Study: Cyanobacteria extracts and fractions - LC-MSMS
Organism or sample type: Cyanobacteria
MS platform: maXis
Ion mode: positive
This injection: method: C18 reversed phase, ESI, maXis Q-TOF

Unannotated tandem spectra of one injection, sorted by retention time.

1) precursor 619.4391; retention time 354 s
393.9632; 4
413.9696; 2
415.9662; 2
455.9827; 3
475.9886; 4
477.9853; 6
540.0037; 18
541.0091; 2
558.0154; 6
619.4399; 100

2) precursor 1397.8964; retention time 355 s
157.0244; 3
183.1171; 2
223.1526; 6
224.1554; 2
249.1672; 3
263.1861; 3
1393.8816; 7
1394.8850; 9
1395.8856; 50
1397.8971; 100

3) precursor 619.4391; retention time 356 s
331.9460; 4
393.9625; 9
413.9708; 7
415.9645; 7
455.9821; 10
475.9899; 10
477.9844; 18
540.0041; 53
558.0154; 17
619.4393; 100

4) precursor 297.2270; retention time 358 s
81.0371; 7
93.0357; 9
95.0559; 12
105.0416; 7
109.0712; 8
225.0285; 8
266.9897; 9
281.0363; 10
283.0167; 13
297.2284; 100

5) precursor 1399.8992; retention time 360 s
183.1159; 3
223.1513; 8
263.1857; 7
267.2177; 3
307.2155; 4
475.3373; 2
1395.8867; 8
1396.8907; 15
1397.8981; 25
1399.8971; 100

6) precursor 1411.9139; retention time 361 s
1408.8909; 3
1409.9017; 100
1411.9130; 90

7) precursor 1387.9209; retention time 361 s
183.1159; 13
223.1513; 100
224.1550; 15
263.1855; 44
267.2171; 19
351.2792; 12
583.3603; 12
601.3755; 15
619.4186; 17
633.4003; 22

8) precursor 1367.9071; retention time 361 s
183.1166; 21
223.1510; 100
263.1856; 70
267.2172; 26
307.2145; 24
633.4026; 18
1363.8899; 24
1364.8966; 42
1365.8893; 30
1367.8900; 27

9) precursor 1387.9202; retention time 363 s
223.1514; 100
224.1536; 14
263.1858; 35
267.2165; 24
587.3931; 14
601.3754; 15
619.4216; 20
633.4016; 25
1383.9083; 17
1384.9072; 14

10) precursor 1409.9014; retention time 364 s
155.0817; 1
223.1512; 5
224.1562; 1
263.1844; 3
267.2143; 1
307.2115; 1
1405.8912; 1
1406.9143; 2
1407.8837; 7
1409.9001; 100

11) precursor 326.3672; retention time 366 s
184.1848; 2
186.2002; 28
187.2034; 2
326.3671; 100

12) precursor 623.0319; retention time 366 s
331.9423; 9
393.9633; 18
413.9697; 11
455.9827; 13
475.9889; 15
477.9852; 28
540.0040; 80
541.0052; 9
558.0157; 24
623.0312; 100

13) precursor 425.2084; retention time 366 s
207.0436; 4
281.1214; 17
282.1283; 2
309.1185; 7
327.1300; 4
365.1854; 51
366.1881; 9
369.1422; 4
383.1973; 3
425.2086; 100

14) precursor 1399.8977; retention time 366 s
155.0808; 1
183.1157; 1
223.1514; 3
263.1855; 3
267.2150; 1
307.2137; 1
1395.8865; 5
1396.8890; 7
1397.8906; 25
1399.8956; 100

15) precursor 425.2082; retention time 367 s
207.0415; 5
281.1215; 20
282.1243; 5
309.1210; 7
327.1310; 8
365.1848; 55
366.1882; 12
369.1444; 5
383.1940; 3
425.2083; 100

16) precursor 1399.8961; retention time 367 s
183.1166; 2
223.1508; 7
263.1845; 5
267.2165; 2
641.4061; 3
691.4458; 3
1395.8945; 6
1396.8893; 9
1397.8893; 44
1399.8967; 100

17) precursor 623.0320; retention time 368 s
393.9629; 14
413.9715; 10
455.9815; 13
475.9889; 15
477.9836; 30
540.0038; 75
541.0060; 10
558.0150; 24
620.4438; 10
623.0318; 100

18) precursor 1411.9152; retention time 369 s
1407.8862; 3
1408.8922; 4
1409.9025; 63
1411.9156; 100

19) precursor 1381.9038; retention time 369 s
183.1161; 3
205.1385; 3
223.1508; 16
249.1686; 5
263.1861; 6
267.2172; 3
1377.8771; 10
1378.8871; 16
1379.8890; 66
1381.9042; 100

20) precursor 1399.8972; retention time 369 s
155.0828; 5
183.1168; 4
223.1522; 12
263.1864; 10
267.2170; 5
645.4388; 3
1395.8873; 10
1396.8932; 18
1397.8951; 52
1399.8977; 100

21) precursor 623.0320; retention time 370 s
393.9633; 15
413.9695; 10
415.9670; 13
455.9812; 14
475.9897; 16
477.9843; 29
540.0045; 79
558.0154; 30
620.4434; 11
623.0320; 100

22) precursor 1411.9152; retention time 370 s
1407.8895; 2
1408.8915; 3
1409.9009; 48
1411.9156; 100

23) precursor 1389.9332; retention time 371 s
123.0524; 12
183.1169; 13
223.1514; 100
224.1548; 13
263.1854; 36
267.2175; 14
307.2169; 10
351.2795; 12
587.3951; 12
619.4199; 16

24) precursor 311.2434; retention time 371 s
130.9741; 25
148.9856; 15
166.9984; 12
182.1021; 12
271.1790; 7
272.1872; 7
289.1939; 15
290.1958; 10
309.3144; 100
311.2428; 13

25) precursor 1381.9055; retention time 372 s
155.0821; 1
223.1507; 4
263.1844; 2
1377.8763; 3
1378.8798; 5
1379.8904; 41
1381.9056; 100

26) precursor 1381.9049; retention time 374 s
223.1516; 4
1378.8757; 3
1379.8904; 100
1381.9014; 73

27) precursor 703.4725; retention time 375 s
123.0525; 42
149.1067; 29
155.0821; 49
183.1165; 64
191.1222; 38
223.1517; 100
263.1855; 71
267.2171; 54
307.2154; 29
373.2656; 32

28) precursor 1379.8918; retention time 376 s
183.1161; 1
223.1514; 4
249.1687; 1
263.1859; 2
267.2185; 1
631.4165; 1
709.4517; 1
1376.8868; 1
1377.8745; 5
1379.8903; 100

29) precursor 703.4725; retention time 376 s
123.0519; 43
145.0752; 32
149.1071; 34
155.0820; 67
183.1158; 68
191.1216; 42
223.1512; 100
263.1855; 81
267.2173; 47
373.2647; 31

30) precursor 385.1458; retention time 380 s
156.1135; 11
225.0262; 17
267.1451; 13
273.0143; 100
274.0125; 14
285.1584; 13
303.1689; 46
304.1731; 10
321.1849; 11
383.2682; 24

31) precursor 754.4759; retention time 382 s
100.0799; 1
282.2294; 1
330.1685; 3
413.2092; 1
450.3651; 2
478.3610; 1
694.4539; 15
695.4575; 6
696.4574; 1
754.4759; 100

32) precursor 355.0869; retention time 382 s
81.0348; 8
95.0533; 9
100.0432; 17
109.0709; 9
121.0728; 6
153.1029; 8
156.1139; 100
157.1173; 5
284.9954; 6
335.2815; 6

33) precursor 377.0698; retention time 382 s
100.0438; 6
128.1155; 2
156.1133; 23
188.9464; 2
210.0736; 3
330.1670; 2
374.2941; 27
375.2051; 1
375.2951; 9
377.0701; 100

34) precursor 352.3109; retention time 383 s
95.0532; 27
100.0433; 18
107.0548; 12
109.0711; 13
153.1033; 17
156.1136; 100
168.9543; 11
266.9856; 12
284.9958; 23
335.2876; 11

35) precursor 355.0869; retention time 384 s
73.0108; 28
100.0441; 9
156.1143; 26
266.9839; 55
267.9840; 13
268.9645; 32
284.9962; 100
285.9960; 24
286.9929; 13
303.0050; 12

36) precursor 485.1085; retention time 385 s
223.0457; 2
225.0274; 3
226.0256; 2
227.0235; 4
251.0269; 5
252.0237; 2
299.0484; 2
300.0505; 2
301.0475; 4
485.1083; 100

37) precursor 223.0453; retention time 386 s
151.0012; 7
169.0106; 17
190.9801; 74
191.9791; 10
192.9757; 7
207.0129; 75
208.0134; 7
208.9930; 100
209.9922; 11
210.9916; 7

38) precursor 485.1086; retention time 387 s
163.0491; 9
195.0753; 2
223.0502; 2
224.0474; 2
225.0279; 3
225.0928; 2
300.0498; 2
301.0488; 4
483.3620; 5
485.1088; 100

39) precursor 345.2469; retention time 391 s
100.0433; 20
156.1137; 100
157.1175; 10

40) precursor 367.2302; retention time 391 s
100.0439; 6
114.0600; 2
116.0234; 32
156.1147; 26
157.1179; 2
172.0927; 32
173.0953; 3
282.2650; 2
324.3213; 2
367.2301; 100

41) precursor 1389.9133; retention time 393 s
183.1162; 1
223.1512; 2
263.1861; 1
267.2167; 1
495.3263; 1
695.4447; 1
717.4565; 1
1105.6720; 1
1389.9128; 100

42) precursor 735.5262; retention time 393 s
733.4431; 1
733.5038; 1
735.5259; 100

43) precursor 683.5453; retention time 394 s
350.2487; 14
350.7503; 6
353.2572; 100
354.2603; 23

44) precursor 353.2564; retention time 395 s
130.9739; 31
148.9878; 19
223.0305; 10
295.1834; 15
296.1870; 13
313.1935; 25
314.1967; 17
331.2057; 47
332.2087; 26
353.2564; 100

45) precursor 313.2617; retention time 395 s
71.0491; 12
81.0348; 21
83.0510; 10
85.0677; 18
95.0533; 45
103.0445; 10
109.0713; 23
239.2198; 9
257.2321; 19
313.2625; 100

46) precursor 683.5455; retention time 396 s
231.1261; 8
350.2482; 39
350.7497; 16
351.2509; 4
353.2570; 100
354.2605; 22
387.2343; 4

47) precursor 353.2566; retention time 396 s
130.9742; 49
148.9863; 65
167.0004; 23
167.9690; 27
295.1833; 33
313.1925; 43
314.1965; 28
331.2058; 100
332.2090; 64
353.2533; 42

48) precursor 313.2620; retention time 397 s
95.0521; 83
109.0704; 73
135.0874; 31
137.1047; 32
189.0683; 29
225.0250; 78
266.9858; 38
267.9814; 31
283.0157; 38
313.2623; 100

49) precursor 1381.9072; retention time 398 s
223.1518; 2
263.1868; 1
269.1246; 1
495.3246; 1
587.3927; 1
1377.9103; 2
1378.9126; 3
1379.9036; 3
1381.9077; 100

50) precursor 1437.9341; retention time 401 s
155.0832; 1
183.1161; 2
191.1257; 1
223.1512; 4
263.1840; 3
267.2172; 2
1433.8695; 1
1434.8801; 1
1435.9047; 3
1437.9332; 100

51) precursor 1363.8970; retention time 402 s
155.0813; 6
223.1513; 12
249.1683; 8
563.3734; 5
613.4100; 7
631.4187; 8
663.4474; 5
681.4587; 8
1361.8759; 9
1363.8949; 100

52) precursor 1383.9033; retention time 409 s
223.1515; 100
263.1860; 78
595.4000; 42
609.4155; 38
627.4264; 69
645.4375; 53
677.4645; 53
695.4758; 61
1371.9414; 43
1383.9033; 83

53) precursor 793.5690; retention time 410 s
793.5693; 100

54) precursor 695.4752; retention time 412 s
123.0525; 56
145.0758; 38
155.0823; 47
183.1163; 81
191.1223; 50
223.1508; 94
245.1729; 37
263.1855; 100
267.2168; 69
373.2650; 38

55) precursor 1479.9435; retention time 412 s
495.3264; 1
751.4644; 2
752.4629; 1
1195.6993; 1
1411.9337; 2
1412.9325; 2
1413.9357; 1
1419.9309; 1
1420.9268; 1
1479.9449; 100

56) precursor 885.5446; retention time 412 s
96.9962; 60
101.0278; 33
129.0268; 17
157.0250; 100
185.0231; 85
199.0403; 20
223.1516; 23
249.0811; 67
249.1696; 28
882.6227; 17

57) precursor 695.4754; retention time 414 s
107.0550; 30
123.0523; 40
155.0822; 58
159.0926; 34
183.1157; 69
191.1221; 42
223.1507; 100
263.1852; 92
267.2173; 59
692.3196; 63

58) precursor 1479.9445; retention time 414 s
223.1520; 2
263.1859; 2
751.4688; 2
1411.9247; 8
1412.9374; 5
1413.9398; 2
1475.9015; 1
1476.9202; 2
1477.9258; 3
1479.9424; 100

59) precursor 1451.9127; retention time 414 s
723.4354; 1
1167.6791; 1
1447.9006; 1
1448.8947; 1
1449.8931; 2
1451.9136; 100

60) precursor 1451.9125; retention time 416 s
723.4308; 1
751.4720; 1
1167.6774; 1
1393.9097; 1
1447.8796; 1
1448.8839; 1
1449.9061; 1
1451.9130; 100
